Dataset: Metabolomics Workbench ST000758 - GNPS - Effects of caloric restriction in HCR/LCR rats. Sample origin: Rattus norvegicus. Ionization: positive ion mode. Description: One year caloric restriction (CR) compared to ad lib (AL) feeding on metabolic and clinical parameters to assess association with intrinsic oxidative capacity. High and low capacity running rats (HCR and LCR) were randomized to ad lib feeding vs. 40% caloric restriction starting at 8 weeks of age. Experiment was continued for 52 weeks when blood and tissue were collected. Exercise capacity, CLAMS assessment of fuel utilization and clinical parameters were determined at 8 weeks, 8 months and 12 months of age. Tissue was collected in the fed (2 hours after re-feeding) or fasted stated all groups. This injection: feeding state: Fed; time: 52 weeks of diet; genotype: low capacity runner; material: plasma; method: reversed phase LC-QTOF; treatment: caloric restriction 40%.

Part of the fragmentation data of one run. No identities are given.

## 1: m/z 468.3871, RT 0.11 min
M/Z: 57.0331; 89.0611; 127.1155; 133.0845; 149.0226; 173.0815; 175.0159; 187.9107; 197.9021; 260.8716; 283.1758; 285.9510; 303.8870; 365.9986; 371.2460; 388.2626; 407.9835; 451.3672; 468.3847
Rel. Int.: 5; 7; 5; 19; 13; 10; 2; 5; 8; 12; 72; 3; 9; 7; 3; 14; 4; 23; 100

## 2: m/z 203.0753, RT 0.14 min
M/Z: 82.9985; 98.9783; 101.0092; 101.9481; 101.9745; 111.0043; 119.0186; 120.9656; 123.0761; 133.0976; 143.0166; 143.0327; 143.0558; 161.0327; 161.0642; 162.0054; 166.9908; 185.0909; 203.0782
Rel. Int.: 61; 6; 100; 3; 4; 13; 26; 3; 3; 3; 13; 7; 56; 3; 33; 3; 2; 2; 7

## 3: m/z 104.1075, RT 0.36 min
M/Z: 56.0492; 58.0647; 59.0723; 60.0802
Rel. Int.: 2; 92; 9; 100

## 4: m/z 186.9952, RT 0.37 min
M/Z: 104.9928; 112.8958; 186.9953
Rel. Int.: 100; 66; 27

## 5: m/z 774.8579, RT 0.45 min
M/Z: 112.9039; 114.8929; 136.9370; 218.9403; 234.9193; 300.9438; 308.8426; 316.8393; 316.9193; 332.8920; 398.9212; 413.1368; 414.8915; 414.9260; 415.1488; 480.8992; 480.9219; 496.9009; 496.9222; 512.8762; 578.9003; 578.9276; 594.8731; 676.8616; 676.8870; 714.7625; 714.8843; 774.8582
Rel. Int.: 7; 9; 22; 27; 37; 30; 6; 8; 83; 23; 42; 7; 31; 7; 9; 8; 31; 61; 9; 13; 30; 29; 100; 15; 28; 30; 9; 71

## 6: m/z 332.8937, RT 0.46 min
M/Z: 136.9402; 176.8764; 234.9169; 251.1240; 332.8936
Rel. Int.: 100; 3; 72; 2; 22

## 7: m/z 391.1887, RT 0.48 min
M/Z: 57.0751; 78.9564; 112.9044; 121.0034; 136.9410; 149.0235; 159.1171; 164.9933; 167.0320; 178.0834; 199.1459; 219.1327; 255.2014; 279.1529; 279.1676; 287.0796; 292.8577; 292.8807; 293.1605; 309.2565; 331.0641; 331.1390; 337.2572; 355.2668; 355.2958; 359.1582; 373.2666; 391.1882
Rel. Int.: 1; 3; 1; 8; 2; 21; 1; 14; 1; 1; 1; 1; 1; 1; 1; 5; 1; 1; 1; 2; 1; 3; 1; 10; 1; 3; 4; 100

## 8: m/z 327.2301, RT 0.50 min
M/Z: 95.0878; 98.9207; 112.8995; 117.0932; 128.0644; 129.0670; 131.0863; 152.0587; 153.0751; 163.0783; 179.0892; 183.0851; 215.0245; 228.0920; 229.1494; 251.0466; 267.1666; 291.2004; 310.2169
Rel. Int.: 9; 17; 9; 28; 10; 40; 30; 22; 22; 22; 35; 12; 26; 13; 26; 42; 100; 75; 62

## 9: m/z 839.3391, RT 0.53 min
M/Z: 425.1360; 453.1669; 839.3389
Rel. Int.: 52; 100; 13

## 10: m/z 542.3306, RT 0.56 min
M/Z: 86.0945; 104.1085; 124.9974; 128.0677; 156.0419; 184.0726; 438.1348; 441.0851; 489.1431; 500.2107; 525.2382; 542.3275
Rel. Int.: 2; 4; 1; 1; 9; 23; 4; 1; 24; 5; 2; 100

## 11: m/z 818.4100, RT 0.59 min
M/Z: 119.0863; 135.0811; 281.1392; 387.1804; 404.2072; 415.2122; 432.2381; 818.4087
Rel. Int.: 11; 3; 6; 25; 14; 100; 50; 21

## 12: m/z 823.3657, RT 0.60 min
M/Z: 409.1610; 437.1930; 453.1664; 823.3624
Rel. Int.: 20; 100; 7; 24

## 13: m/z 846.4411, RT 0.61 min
M/Z: 119.0865; 135.0812; 281.1393; 295.1185; 397.2013; 415.2111; 432.2378; 846.4396
Rel. Int.: 13; 4; 10; 3; 3; 100; 41; 15

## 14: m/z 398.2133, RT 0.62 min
M/Z: 88.1176; 89.0602; 89.0674; 107.0840; 119.0841; 120.0895; 127.0378; 133.0633; 133.0882; 134.0697; 143.1408; 171.1158; 177.1122; 196.1239; 200.1169; 229.1875; 263.1278; 264.1297; 283.1772; 318.3076; 327.2160; 335.2596; 381.2195; 381.2885
Rel. Int.: 5; 9; 5; 7; 100; 56; 6; 6; 6; 6; 6; 4; 4; 9; 5; 5; 8; 11; 63; 6; 9; 6; 33; 71

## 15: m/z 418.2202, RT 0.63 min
M/Z: 119.0481; 119.0856; 120.0890; 121.0919; 122.0977; 133.0707; 135.0828; 136.0854; 137.0862; 284.1432; 327.1626; 358.1724; 400.2057; 401.1618; 401.1862; 401.2150; 418.2203
Rel. Int.: 5; 77; 68; 25; 4; 2; 5; 6; 4; 3; 2; 5; 2; 4; 3; 2; 100

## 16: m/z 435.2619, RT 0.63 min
M/Z: 107.0860; 119.0861; 120.0890; 121.0920; 135.0801; 136.0848; 137.0849; 283.1437; 284.1471; 417.2140; 418.2192
Rel. Int.: 2; 29; 23; 7; 10; 9; 5; 5; 4; 4; 100

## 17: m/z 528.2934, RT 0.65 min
M/Z: 89.0601; 107.0858; 119.0852; 133.0827; 135.0808; 177.1057; 281.1404; 295.1080; 327.2023; 397.2082; 415.2100; 453.1716; 454.1854; 493.3730; 511.3461; 511.3776; 511.4154
Rel. Int.: 2; 2; 41; 3; 12; 3; 10; 3; 9; 4; 100; 7; 2; 4; 3; 9; 3

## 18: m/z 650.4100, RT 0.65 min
M/Z: 119.0861; 133.0674; 135.0807; 218.1585; 219.1717; 236.1650; 236.2036; 353.0690; 354.0788; 387.2074; 415.2122; 432.2143; 432.2376; 433.2286; 437.1975; 455.1552; 650.4024
Rel. Int.: 9; 2; 6; 3; 60; 21; 2; 4; 5; 1; 60; 3; 16; 1; 1; 1; 100

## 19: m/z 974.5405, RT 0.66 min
M/Z: 184.0705; 524.3138; 542.3221; 560.3329; 974.5426
Rel. Int.: 3; 2; 100; 98; 14

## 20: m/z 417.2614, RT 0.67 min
M/Z: 91.0550; 117.0697; 119.0861; 120.0895; 121.0920; 135.0798; 136.0840; 137.0875; 282.1386; 339.1630
Rel. Int.: 3; 2; 100; 64; 20; 7; 5; 2; 2; 4

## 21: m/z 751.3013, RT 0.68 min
M/Z: 337.1045; 337.1843; 415.2102; 416.2130; 432.2422; 433.2380; 437.1914; 453.1685; 454.1699; 455.1659; 733.3798; 751.3043
Rel. Int.: 7; 2; 12; 12; 6; 5; 100; 15; 19; 29; 3; 14

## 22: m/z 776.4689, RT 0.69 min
M/Z: 119.0862; 135.0811; 281.1389; 415.2107; 432.2342; 453.1654; 454.1729; 455.1659; 456.1673; 776.4722
Rel. Int.: 10; 3; 6; 100; 48; 4; 5; 4; 3; 5

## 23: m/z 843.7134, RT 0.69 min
M/Z: 410.2397; 411.2237; 412.2289; 415.2133; 429.2503; 429.2947; 453.1677; 454.1744; 455.1678; 455.1880; 456.1589; 456.1753; 457.1566; 457.1783; 783.3650
Rel. Int.: 3; 3; 3; 25; 3; 18; 100; 11; 18; 10; 16; 11; 7; 12; 7

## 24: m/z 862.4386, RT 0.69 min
M/Z: 119.0867; 133.0629; 135.0796; 281.1393; 295.1320; 297.1340; 415.2111; 416.2273; 417.2175; 430.1880; 430.2245; 431.2083; 431.2317; 432.2368; 448.1831; 448.2287; 448.2804; 453.1629; 862.4340
Rel. Int.: 7; 3; 4; 11; 8; 15; 100; 3; 3; 6; 3; 36; 2; 41; 18; 18; 2; 5; 7

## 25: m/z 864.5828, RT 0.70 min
M/Z: 119.0839; 280.2483; 281.1403; 297.1426; 298.1474; 415.2094; 416.2145; 417.2170; 431.1954; 431.2204; 432.2116; 432.2389; 433.2157; 433.2361; 434.2474; 449.1903; 449.2745; 450.1922; 450.2308; 450.2477; 450.2952; 453.1800; 454.1549; 454.1833; 804.3529; 804.3968; 804.4368; 847.3721
Rel. Int.: 11; 3; 8; 8; 6; 100; 17; 14; 3; 5; 13; 65; 5; 14; 5; 7; 4; 27; 3; 5; 4; 5; 4; 5; 9; 4; 4; 5

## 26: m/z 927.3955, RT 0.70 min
M/Z: 415.2245; 453.1492; 453.1669; 495.1917; 513.1243; 513.1789; 867.3495; 867.3717
Rel. Int.: 2; 3; 5; 5; 5; 100; 10; 2

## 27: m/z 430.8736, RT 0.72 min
M/Z: 111.0516; 119.0868; 120.0873; 133.0650; 134.0681; 135.0772; 297.1277; 297.1380; 395.2964; 396.1808; 413.1764; 413.2108; 413.3020; 414.1963; 415.2115
Rel. Int.: 23; 72; 3; 100; 13; 32; 35; 5; 11; 23; 35; 6; 23; 26; 12

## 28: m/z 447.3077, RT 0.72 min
M/Z: 119.0848; 120.0900; 133.1027; 134.1093; 135.0821; 147.1166; 161.1319; 165.0310; 171.1180; 173.1319; 175.0151; 255.2104; 273.2218; 296.1526; 297.1242; 331.1336; 335.0470; 353.1858; 353.2040; 387.1927; 391.1068; 391.1430; 401.2902; 401.3100; 429.2927; 430.1864; 430.2277; 447.3086
Rel. Int.: 7; 6; 5; 3; 3; 3; 6; 9; 2; 3; 3; 30; 58; 3; 3; 9; 10; 8; 4; 20; 19; 3; 3; 2; 3; 2; 32; 100

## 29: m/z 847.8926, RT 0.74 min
M/Z: 119.0860; 120.0894; 135.0807; 281.1381; 282.1419; 415.2113; 416.2151; 417.2167; 432.2375; 433.2416
Rel. Int.: 18; 4; 5; 8; 4; 100; 98; 3; 33; 34

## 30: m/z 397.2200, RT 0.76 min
M/Z: 69.0357; 107.0876; 117.0684; 119.0861; 133.0644; 135.0795; 143.0899; 149.0238; 157.1016; 171.1176; 173.0972; 181.1128; 199.1120; 247.1350; 263.1240; 337.2057; 380.2109
Rel. Int.: 2; 2; 2; 100; 11; 2; 4; 4; 2; 4; 3; 2; 4; 3; 7; 5; 4

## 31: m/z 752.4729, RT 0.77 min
M/Z: 119.0857; 135.0803; 281.1366; 303.2319; 415.2119; 432.2379; 752.4750
Rel. Int.: 12; 3; 6; 3; 100; 26; 3

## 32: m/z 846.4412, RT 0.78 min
M/Z: 119.0862; 135.0808; 281.1390; 415.2113; 432.2381; 846.4423
Rel. Int.: 10; 3; 7; 100; 28; 10

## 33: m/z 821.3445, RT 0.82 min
M/Z: 407.1358; 407.1807; 437.1943; 453.1653; 821.3418
Rel. Int.: 14; 2; 5; 100; 12

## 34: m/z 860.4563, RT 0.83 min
M/Z: 119.0860; 133.1008; 281.1369; 295.1169; 309.1328; 415.2077; 429.2258; 432.2368; 446.2530; 474.2595; 800.3938; 860.4545
Rel. Int.: 7; 5; 3; 3; 3; 18; 100; 8; 60; 2; 2; 27

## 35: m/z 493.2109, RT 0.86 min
M/Z: 88.1126; 175.0185; 178.1238; 231.0747; 275.0653; 308.1089; 321.0233; 331.1157; 331.1309; 331.1445; 369.1831; 377.0907; 387.1990; 395.0965; 395.1355; 420.2238; 433.1178; 433.1559; 451.1636; 476.3039; 493.2079
Rel. Int.: 2; 7; 6; 4; 5; 4; 6; 5; 17; 4; 5; 24; 11; 37; 5; 5; 5; 24; 99; 14; 100

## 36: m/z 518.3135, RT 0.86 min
M/Z: 119.0857; 129.0558; 133.0667; 135.0801; 147.0645; 165.0789; 184.0720; 279.1179; 281.1376; 295.1209; 297.1313; 342.1825; 415.2107; 438.3810; 458.1462; 500.1769; 501.2838; 518.3112
Rel. Int.: 48; 3; 3; 15; 6; 5; 11; 3; 13; 4; 6; 3; 100; 2; 5; 5; 54; 40

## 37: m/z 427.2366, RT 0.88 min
M/Z: 59.0627; 71.0871; 89.0566; 119.0849; 133.0877; 159.0773; 283.1820; 284.1717; 329.2378; 349.1951; 349.2208; 367.1971; 391.3124; 410.3217; 410.3488; 427.2321
Rel. Int.: 40; 3; 2; 5; 2; 5; 3; 6; 4; 1; 3; 1; 1; 18; 2; 100

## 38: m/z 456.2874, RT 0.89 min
M/Z: 59.0639; 88.1132; 119.0838; 120.0887; 133.0865; 149.0274; 156.1363; 177.0943; 318.1985; 341.1805; 342.1876; 421.2782; 439.2361; 439.3193; 454.6805; 456.2816
Rel. Int.: 6; 43; 5; 2; 1; 5; 3; 2; 2; 3; 7; 3; 3; 9; 3; 100

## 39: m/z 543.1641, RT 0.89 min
M/Z: 124.9986; 184.0740; 185.0754; 414.0704; 423.1380; 437.1939; 469.1089; 470.1184; 483.1700; 487.1053; 525.3239; 526.1813; 526.3915; 541.4282; 543.1679
Rel. Int.: 2; 22; 5; 2; 2; 1; 5; 16; 7; 62; 3; 25; 1; 1; 100

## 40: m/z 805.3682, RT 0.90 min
M/Z: 391.1671; 391.1971; 421.2205; 437.1917; 453.1675; 805.3715
Rel. Int.: 7; 12; 11; 100; 2; 28

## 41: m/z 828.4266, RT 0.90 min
M/Z: 119.0856; 135.0799; 247.1324; 263.1270; 281.1362; 397.2003; 414.2265; 415.2118; 432.2345; 460.2676; 828.4264
Rel. Int.: 17; 3; 3; 18; 2; 96; 100; 29; 14; 3; 20

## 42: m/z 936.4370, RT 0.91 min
M/Z: 119.0863; 281.1383; 393.0858; 415.2115; 432.2382; 449.1483; 505.2139; 522.2411; 616.1786; 919.4109; 936.4391
Rel. Int.: 9; 7; 5; 100; 31; 47; 8; 19; 51; 2; 56

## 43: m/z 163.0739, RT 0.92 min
M/Z: 51.0276; 53.0416; 77.0403; 105.0352
Rel. Int.: 8; 2; 50; 100

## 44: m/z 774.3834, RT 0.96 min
M/Z: 119.0860; 135.0776; 163.0755; 281.1378; 295.1145; 343.1544; 360.1818; 397.1990; 415.2100; 432.2381; 453.1699; 454.1705; 714.1309; 714.1649; 774.3812
Rel. Int.: 10; 2; 12; 8; 2; 12; 8; 3; 100; 34; 3; 3; 2; 2; 6

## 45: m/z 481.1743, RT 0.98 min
M/Z: 83.0506; 104.1083; 153.0719; 165.0337; 181.0305; 189.0304; 195.0403; 203.1177; 227.0477; 245.0950; 257.0530; 287.1438; 313.1165; 343.1917; 361.1891; 361.2025; 369.0454; 369.1801; 401.2703; 421.1742; 421.1952; 421.2220; 425.1128; 439.2289; 464.1512; 481.1810
Rel. Int.: 2; 1; 1; 2; 3; 1; 8; 2; 2; 1; 1; 4; 4; 1; 1; 1; 3; 2; 1; 1; 1; 12; 28; 2; 1; 100

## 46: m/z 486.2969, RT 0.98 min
M/Z: 88.0778; 88.1139; 89.1246; 100.1124; 119.0869; 173.1301; 281.1418; 451.3394; 469.2151; 469.2521; 469.3454; 486.2944
Rel. Int.: 1; 26; 1; 1; 1; 4; 2; 1; 1; 14; 3; 100

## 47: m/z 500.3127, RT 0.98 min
M/Z: 102.1286; 119.0819; 256.9653; 311.2552; 387.1812; 427.1182; 441.1205; 459.1205; 483.1868; 483.2359; 483.3683; 500.3127
Rel. Int.: 41; 4; 6; 2; 4; 9; 17; 2; 14; 12; 2; 100

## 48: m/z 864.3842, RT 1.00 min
M/Z: 163.0755; 343.1519; 360.1784; 393.0836; 432.2502; 433.1694; 449.1487; 450.3011; 466.1651; 466.1869; 468.3044; 505.2170; 522.2346; 804.3113; 864.3792
Rel. Int.: 28; 35; 34; 10; 3; 6; 100; 3; 2; 4; 22; 13; 42; 5; 34

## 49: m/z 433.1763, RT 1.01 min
M/Z: 107.0861; 119.0859; 120.0889; 133.0647; 134.0672; 135.0800; 136.0831; 281.1384; 282.1413; 398.2071; 416.2156
Rel. Int.: 3; 35; 18; 6; 3; 15; 8; 8; 13; 3; 100

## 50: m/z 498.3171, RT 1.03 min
M/Z: 89.0634; 100.1131; 102.1292; 133.0653; 181.0294; 186.2203; 195.0401; 195.1382; 283.1695; 283.1830; 313.1188; 313.1332; 369.0439; 369.1902; 372.9572; 372.9729; 394.0203; 425.1115; 437.1969; 438.1835; 438.1982; 480.0981; 481.1747; 481.3736; 481.3917; 498.3171
Rel. Int.: 2; 5; 13; 2; 6; 10; 14; 3; 3; 3; 2; 3; 4; 4; 3; 5; 2; 45; 3; 10; 3; 5; 100; 15; 2; 40

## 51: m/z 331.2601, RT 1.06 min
M/Z: 91.0550; 92.0578; 95.0842; 105.0704; 119.0834; 121.0300; 121.1013; 131.0834; 145.0997; 147.1118; 149.0221; 150.0262; 161.1405; 201.1633; 203.1816; 205.0843; 206.0898; 215.1823; 240.0765; 272.1979; 295.2255; 296.2276; 313.1420; 313.2399; 314.1463; 314.2144; 314.2321; 331.2609
Rel. Int.: 76; 40; 2; 3; 3; 5; 4; 5; 3; 3; 82; 61; 3; 3; 3; 18; 38; 5; 9; 7; 7; 4; 4; 5; 100; 4; 5; 71
